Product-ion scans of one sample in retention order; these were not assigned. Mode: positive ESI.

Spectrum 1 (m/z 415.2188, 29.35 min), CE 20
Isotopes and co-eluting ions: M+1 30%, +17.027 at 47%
[119.0901,"100"]

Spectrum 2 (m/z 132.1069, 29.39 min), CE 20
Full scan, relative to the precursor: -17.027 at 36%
[73.0682,"100";86.0998,"30"]

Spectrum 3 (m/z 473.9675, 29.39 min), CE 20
[473.9693,"100"]

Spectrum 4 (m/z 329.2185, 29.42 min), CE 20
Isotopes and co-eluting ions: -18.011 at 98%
[91.0578,"100";329.2159,"35"]

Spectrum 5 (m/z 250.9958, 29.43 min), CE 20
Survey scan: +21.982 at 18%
[196.9733,"59";223.9821,"100";241.9931,"73"]

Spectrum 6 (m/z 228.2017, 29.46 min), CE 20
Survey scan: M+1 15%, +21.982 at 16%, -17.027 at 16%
[95.0890,"100";109.1063,"62"]

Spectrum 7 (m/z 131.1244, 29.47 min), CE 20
[73.0679,"100"]

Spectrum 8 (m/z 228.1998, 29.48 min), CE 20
[69.0730,"66";95.0899,"100"]

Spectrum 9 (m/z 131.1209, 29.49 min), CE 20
[73.0679,"100"]

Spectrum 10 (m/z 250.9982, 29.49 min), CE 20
[196.9725,"76";223.9819,"77";241.9933,"100"]

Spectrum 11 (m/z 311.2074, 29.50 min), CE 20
[91.0582,"96";311.2075,"100"]

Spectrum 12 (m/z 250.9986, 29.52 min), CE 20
[196.9714,"47";223.9826,"100";241.9951,"86";250.9960,"50"]

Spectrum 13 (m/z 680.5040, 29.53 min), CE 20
[607.3987,"20";663.4637,"100";664.4686,"52"]

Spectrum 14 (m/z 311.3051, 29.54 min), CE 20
[91.0577,"100"]

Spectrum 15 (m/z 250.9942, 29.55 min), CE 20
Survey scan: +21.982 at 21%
[196.9717,"52";223.9833,"90";241.9931,"100";250.9948,"46"]

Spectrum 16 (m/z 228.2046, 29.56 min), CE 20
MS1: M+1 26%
[67.0575,"44";95.0898,"100";109.1052,"39"]

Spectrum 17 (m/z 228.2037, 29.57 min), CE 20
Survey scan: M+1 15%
[67.0575,"51";81.0735,"60";83.0891,"72";95.0901,"100";109.1054,"57"]

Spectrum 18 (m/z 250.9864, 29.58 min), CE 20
[196.9742,"45";223.9839,"100";241.9941,"95"]

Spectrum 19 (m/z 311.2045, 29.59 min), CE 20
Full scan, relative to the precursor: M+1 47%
[91.0587,"100";311.2076,"53"]

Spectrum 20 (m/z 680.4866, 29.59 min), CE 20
[607.4015,"25";663.4662,"100";664.4662,"56"]

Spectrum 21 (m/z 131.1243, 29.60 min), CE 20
[73.0684,"100"]

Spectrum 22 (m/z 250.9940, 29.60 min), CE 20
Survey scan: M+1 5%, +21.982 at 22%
[196.9720,"35";223.9841,"75";241.9947,"100";250.9939,"65"]

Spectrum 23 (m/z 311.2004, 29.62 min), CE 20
[91.0583,"100";149.0284,"64"]

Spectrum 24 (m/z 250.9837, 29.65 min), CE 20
[196.9711,"60";223.9829,"100";241.9949,"91"]

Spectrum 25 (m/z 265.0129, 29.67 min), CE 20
[196.9725,"28";223.9837,"73";241.9941,"49";250.9940,"100";251.9907,"27"]

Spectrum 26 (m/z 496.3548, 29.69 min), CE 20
[104.1116,"27";184.0786,"46";496.3497,"100"]

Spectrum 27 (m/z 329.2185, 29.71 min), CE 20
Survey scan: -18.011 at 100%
[91.0589,"100"]

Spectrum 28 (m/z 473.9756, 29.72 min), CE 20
[361.2815,"100"]

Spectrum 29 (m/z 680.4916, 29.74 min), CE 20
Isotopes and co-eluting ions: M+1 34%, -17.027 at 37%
[607.4001,"16";663.4679,"100";664.4709,"37";665.4741,"12"]

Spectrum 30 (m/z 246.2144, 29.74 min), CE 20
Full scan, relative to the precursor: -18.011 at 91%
[246.2115,"100"]

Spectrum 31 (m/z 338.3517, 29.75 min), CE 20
[90.0590,"82";338.3497,"100"]

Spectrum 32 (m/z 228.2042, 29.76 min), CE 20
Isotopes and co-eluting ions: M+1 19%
[81.0733,"62";83.0895,"60";95.0898,"100";109.1048,"90"]

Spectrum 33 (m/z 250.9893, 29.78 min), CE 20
[196.9716,"100";223.9831,"97";241.9962,"90";250.9921,"82"]

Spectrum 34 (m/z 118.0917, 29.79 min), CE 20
[72.0848,"100"]

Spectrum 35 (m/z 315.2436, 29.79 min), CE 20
[91.0584,"100";297.2867,"46"]

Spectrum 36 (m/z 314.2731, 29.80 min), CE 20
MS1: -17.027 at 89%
[91.0584,"100"]

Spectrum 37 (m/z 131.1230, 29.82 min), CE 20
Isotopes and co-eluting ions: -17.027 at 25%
[73.0683,"100";86.1005,"45"]

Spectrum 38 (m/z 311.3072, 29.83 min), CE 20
[91.0586,"100"]

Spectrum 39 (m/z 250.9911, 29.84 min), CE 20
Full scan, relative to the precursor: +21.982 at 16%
[196.9723,"58";223.9832,"100";241.9930,"75";250.9938,"44"]

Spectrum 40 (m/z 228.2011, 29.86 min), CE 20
[95.0891,"100";109.1061,"60"]

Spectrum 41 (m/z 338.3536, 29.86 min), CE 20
[338.3480,"100"]

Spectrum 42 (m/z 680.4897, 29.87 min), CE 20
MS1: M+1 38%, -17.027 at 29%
[607.3940,"16";663.4609,"100";664.4707,"57"]

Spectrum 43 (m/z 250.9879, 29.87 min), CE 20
[196.9736,"63";223.9827,"88";241.9946,"100"]

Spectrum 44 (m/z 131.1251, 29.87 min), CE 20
[73.0686,"100"]

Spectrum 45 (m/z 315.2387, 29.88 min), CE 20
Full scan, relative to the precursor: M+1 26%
[91.0582,"100";149.0285,"47";315.2411,"62"]

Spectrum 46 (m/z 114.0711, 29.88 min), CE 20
[114.0720,"100"]

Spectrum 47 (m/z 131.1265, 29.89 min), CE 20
[73.0684,"100"]

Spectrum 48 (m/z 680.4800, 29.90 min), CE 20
[607.4037,"19";663.4669,"100";664.4675,"46"]

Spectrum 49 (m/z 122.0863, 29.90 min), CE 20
[122.1008,"100"]

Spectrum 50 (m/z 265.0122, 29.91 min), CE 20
[223.9832,"50";241.9934,"45";250.9942,"100";251.9910,"24"]

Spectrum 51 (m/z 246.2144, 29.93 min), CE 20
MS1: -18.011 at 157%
[246.2108,"100"]

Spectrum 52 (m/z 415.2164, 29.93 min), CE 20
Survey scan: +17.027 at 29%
[119.0904,"100"]

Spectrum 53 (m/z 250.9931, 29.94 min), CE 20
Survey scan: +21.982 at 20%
[196.9721,"94";223.9816,"100";241.9938,"94";250.9941,"54"]

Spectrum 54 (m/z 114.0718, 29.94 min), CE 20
[114.0712,"100"]

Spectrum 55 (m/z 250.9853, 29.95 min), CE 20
[196.9720,"55";223.9821,"83";241.9942,"100"]

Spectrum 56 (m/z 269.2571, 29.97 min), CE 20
[223.9839,"61";241.9950,"50";250.9949,"100";251.9891,"34"]

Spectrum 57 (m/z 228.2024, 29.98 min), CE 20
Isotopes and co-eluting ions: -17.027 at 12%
[81.0747,"51";95.0899,"100";109.1055,"58"]

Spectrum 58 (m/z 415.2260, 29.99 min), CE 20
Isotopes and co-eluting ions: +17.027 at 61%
[119.0895,"100"]

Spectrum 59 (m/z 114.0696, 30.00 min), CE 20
[114.0711,"100"]

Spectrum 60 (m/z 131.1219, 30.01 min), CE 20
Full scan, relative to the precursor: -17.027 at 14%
[73.0681,"100"]

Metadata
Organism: Homo sapiens
Instrument: Bruker Impact II QqTOF
Preparation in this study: Serum extracted with methanol and methyl tert-butyl ether, polar phase reconstituted in acetonitrile/water; HILIC (SeQuant ZIC-pHILIC) LC-MS/MS on Bruker Impact II QqTOF, data-dependent acquisition, positive mode.
Sample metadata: method: HILIC; SeQuant ZIC-pHILIC Column; Bruker Impact II QqTOF; material: serum; clinical group: compensated NAFLD-related cirrhosis; chromatography: HILIC; SeQuant ZIC-pHILIC Column
Dataset: Cirrhosis-related metabolomics study
